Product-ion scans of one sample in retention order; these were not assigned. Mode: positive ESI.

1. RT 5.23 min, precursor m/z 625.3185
Peak m/z    INTENSITY %
622.0300    100
623.0293    42
539.9977    12
180.1033    9
455.9904    8
541.0115    7
558.0229    7
413.9698    6
269.9352    6
477.9835    5
89.0678     5
464.2228    5
136.0782    5
351.9579    5
476.0075    5
147.0468    4
345.1267    4
501.2335    4
269.8860    4
414.1867    4
478.9807    4
177.0555    4

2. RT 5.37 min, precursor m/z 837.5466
Peak m/z    INTENSITY %
373.2722    100
355.2617    75
431.2753    48
426.3198    40
374.2755    38
356.2650    26
427.3229    14
391.2827    11
432.2781    10
429.2592    10
375.2794    6
357.2664    4
392.2850    4
430.2642    4
449.2858    3
428.3260    3

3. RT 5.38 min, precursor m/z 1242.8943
Peak m/z    INTENSITY %
426.3196    100
817.5818    98
818.5850    56
834.6080    50
427.3217    26
835.6121    23
373.2711    18
819.5880    13
431.2755    10
839.5625    6
836.6144    6
424.3022    5
374.2770    5
355.2624    4
428.3236    4
391.2837    4
799.5777    3

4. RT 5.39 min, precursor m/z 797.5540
Peak m/z    INTENSITY %
355.2616    100
373.2714    55
356.2645    20
374.2755    14
389.2681    13
367.3298    9
371.2546    8
385.3424    5
337.2476    4
353.2440    4
368.3312    4
386.3381    4
391.2764    3

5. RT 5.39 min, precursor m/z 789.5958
Peak m/z    INTENSITY %
381.3101    100
363.2988    46
382.3123    19
364.3033    10
367.3320    9
385.3409    8
383.2352    7
355.2612    6
373.2731    5
383.3184    4
292.2293    3

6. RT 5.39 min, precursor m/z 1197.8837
Peak m/z    INTENSITY %
381.3098    100
382.3089    17
385.3417    15
789.6007    10
373.2711    4
426.3189    4
381.2614    4
383.3276    3
790.6033    3

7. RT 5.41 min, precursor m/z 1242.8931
Peak m/z    INTENSITY %
426.3206    100
817.5837    93
818.5814    54
834.6040    38
427.3230    28
835.6058    25
431.2722    21
373.2711    16
819.5862    12
432.2769    8
839.5605    8
836.6132    7
374.2779    6
391.2851    6
355.2656    6
428.3233    4
834.5361    4
356.2703    4
835.6675    3
831.5649    3

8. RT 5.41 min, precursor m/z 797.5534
Peak m/z    INTENSITY %
355.2605    100
373.2735    55
356.2715    17
374.2718    12
385.3424    11
367.3308    7
390.2755    7
391.2739    7
389.2696    6
245.1530    6
120.0820    5
371.2585    5
203.0689    5
338.2599    4
353.2494    4
357.2695    4
286.1523    4
778.4180    3

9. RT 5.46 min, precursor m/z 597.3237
Peak m/z    INTENSITY %
180.1028    100
238.0861    37
210.0908    26
256.0974    18
181.1049    11
303.1682    9
323.1768    9
182.1046    7
190.0501    6
337.2523    6
239.0888    6
135.0023    5
228.1018    4
206.0452    4
173.1292    4
319.2400    4
595.3406    4
229.1600    4
404.2331    4
426.1861    4
296.1786    3
183.0975    3

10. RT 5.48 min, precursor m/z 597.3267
Peak m/z    INTENSITY %
180.1059    100
238.0849    75
210.0919    32
181.1043    23
303.1646    16
229.1492    12
239.0958    12
256.0981    10
323.1810    10
190.0555    9
211.1069    9
177.0591    9
311.1803    8
319.2416    8
173.0112    8
120.0913    8
351.1595    8
173.1309    8
355.2720    7
188.0688    7
366.2872    7
125.0605    6

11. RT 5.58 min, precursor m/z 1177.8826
Peak m/z    INTENSITY %
357.2780    100
358.2803    25
375.2856    20
785.5840    7
303.1689    4

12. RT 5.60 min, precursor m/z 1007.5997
Peak m/z    INTENSITY %
617.3296    100
618.3295    37
615.3146    12
619.3387    8
595.3553    6
616.3076    5
596.3557    4

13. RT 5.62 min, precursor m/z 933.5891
Peak m/z    INTENSITY %
617.3294    100
618.3328    36
615.3126    18
313.1510    12
619.3373    10
616.3170    8
325.1524    8
315.1666    5
327.1693    3

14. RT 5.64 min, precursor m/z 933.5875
Peak m/z    INTENSITY %
615.3127    100
617.3292    95
619.3374    40
616.3192    39
618.3276    34
313.1540    26
325.1466    15
315.1665    11
620.3478    9
327.1694    7
314.1520    5
373.2779    4
326.1549    4
617.2492    4
180.0925    3
303.1680    3
316.1615    3
616.2397    3

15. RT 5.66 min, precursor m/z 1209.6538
Peak m/z    INTENSITY %
615.3145    100
617.3283    82
616.3177    40
618.3332    27
619.3423    11
313.1514    3

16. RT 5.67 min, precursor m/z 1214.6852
Peak m/z    INTENSITY %
617.3300    100
618.3346    49
615.3138    47
619.3417    29
616.3208    28
620.3409    11
325.1528    4
313.1553    4
314.1510    4
315.1630    3
621.3486    3

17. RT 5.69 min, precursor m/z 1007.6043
Peak m/z    INTENSITY %
617.3287    100
615.3146    80
618.3328    47
619.3461    25
616.3192    24
313.1507    9
208.0582    7
325.1514    6
620.3515    4
314.1497    3

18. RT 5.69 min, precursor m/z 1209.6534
Peak m/z    INTENSITY %
615.3118    100
617.3284    61
616.3159    41
618.3345    19
619.3483    13
413.2644    10
130.0715    7
259.0962    6
618.2877    6
229.1596    5
335.1736    5
303.1808    5
243.2117    4
330.1548    4
595.3264    4
209.1510    4
824.4351    4
498.2830    4
480.2898    4
388.2556    4
1110.2352   4
1046.5441   4

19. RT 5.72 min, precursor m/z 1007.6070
Peak m/z    INTENSITY %
617.3302    100
615.3126    80
618.3353    43
616.3270    34
619.3420    24
208.0574    17
313.1479    13
620.3241    10
520.2626    10
520.2900    9
618.2325    8
355.2689    8
187.1469    8
613.2887    8
315.1531    8
288.1920    7
325.1488    7
518.3030    7
534.3282    6
145.1096    6
598.3275    6
431.3132    6

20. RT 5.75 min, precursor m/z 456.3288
Peak m/z    INTENSITY %
85.0337     100
456.3285    84
277.2150    49
144.1052    38
135.1196    36
121.1045    29
95.0902     19
149.1352    17
93.0748     16
259.2075    15
145.1056    14
161.1332    13
133.1057    13
361.2351    12
147.1191    12
379.2477    12
107.0889    12
241.1959    11
175.1487    11
109.1055    10
151.1134    9
119.0876    9

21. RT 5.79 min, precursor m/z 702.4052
Peak m/z    INTENSITY %
333.1801    100
334.1837    21
184.0745    17
337.2312    11
287.1726    11
279.2290    8
446.2633    8
86.1032     6
587.3373    6
474.2592    5
335.1813    4
392.2484    4
391.2448    4
261.1587    4
403.2445    3

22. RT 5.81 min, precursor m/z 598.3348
Peak m/z    INTENSITY %
180.1022    100
208.0598    32
190.0518    31
162.0567    29
181.1051    17
337.2496    13
303.1680    12
462.2661    8
209.0643    7
304.1783    5
319.2397    5
355.2604    4
182.1098    4
126.0248    4
305.1876    4
175.1179    3
463.2737    3
338.2525    3
227.1410    3

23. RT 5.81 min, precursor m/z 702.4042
Peak m/z    INTENSITY %
333.1783    100
337.2361    44
184.0780    31
391.2472    16
315.1633    16
474.2589    16
334.1797    13
191.1037    12
279.2348    12
344.1707    11
258.1334    10
214.1387    10
185.0717    9
587.3503    9
685.4601    9
251.1669    9
169.0924    9
203.1801    8
253.1001    8
391.1728    8
402.2404    8
412.1887    7

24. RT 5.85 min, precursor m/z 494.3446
Peak m/z    INTENSITY %
123.0471    100
333.2410    81
494.3438    56
85.0332     26
144.1051    17
334.2438    17
305.2465    14
435.2707    9
124.0503    8
137.0618    8
147.0484    5
184.0808    5
163.0802    4
357.2445    4
95.0889     4
109.1052    3
351.2489    3

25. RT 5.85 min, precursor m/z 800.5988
Peak m/z    INTENSITY %
413.2639    100
391.2823    97
373.2718    55
392.2854    28
355.2619    18
374.2750    16
414.2672    15
309.2565    7
408.3099    5
356.2624    4
431.2758    4
393.2885    4
337.2512    3

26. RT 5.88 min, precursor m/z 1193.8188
Peak m/z    INTENSITY %
413.2643    100
803.5429    65
804.5463    33
414.2682    26
805.5488    9
391.2816    4
415.2725    3
431.2728    3

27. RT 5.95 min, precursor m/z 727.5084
Peak m/z    INTENSITY %
337.2330    100
339.2451    13
335.2181    13
356.2623    10
338.2361    9
417.2014    9
335.1982    9
536.2362    8
336.2146    8
414.2639    8
724.3804    8
138.0985    6
413.2600    6
279.2234    6
365.2227    6
159.0934    6
201.1176    5
355.2601    5
120.9656    5
137.1396    5
199.1867    5
335.1436    5

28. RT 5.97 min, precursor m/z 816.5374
Peak m/z    INTENSITY %
426.2593    100
285.2420    67
373.2715    40
408.2478    35
355.2624    28
357.2746    22
427.2581    20
286.2448    11
388.2896    10
374.2710    9
356.2677    9
337.2491    9
369.2780    8
391.2849    8
428.2663    8
365.2054    8
387.2889    7
309.2625    6
216.0586    6
427.2078    6
406.2859    5
254.2464    5

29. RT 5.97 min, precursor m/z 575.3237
Peak m/z    INTENSITY %
271.1807    100
299.1716    36
206.1000    17
319.1821    15
116.0748    12
229.1540    12
124.1124    11
300.1776    9
412.2614    8
158.0997    8
172.1165    7
272.1808    7
188.1463    6
347.1774    5
147.0450    5
173.1167    5
272.1529    4
320.1833    4
291.1875    4
133.1004    4
96.0500     3
229.0858    3

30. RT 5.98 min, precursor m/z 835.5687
Peak m/z    INTENSITY %
413.2616    100
411.2478    58
445.2941    36
414.2676    29
448.2411    16
412.2555    14
431.2754    8
415.2757    7
373.2697    7
446.3000    6
445.2014    6
355.2577    5
449.2491    5
444.2888    5
447.2525    4
425.2919    4
356.2607    4
647.3483    4
139.1200    4
432.2881    4
833.4427    4
153.0950    3

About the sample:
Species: Mus musculus
Instrument: maXis 4G
Preparation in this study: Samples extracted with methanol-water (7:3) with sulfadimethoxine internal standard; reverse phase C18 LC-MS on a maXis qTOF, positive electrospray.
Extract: methanol-water (7:3)
Treatment: taurocholic acid gavage
Material: caecum
Dataset: Bile acids gavage experiment
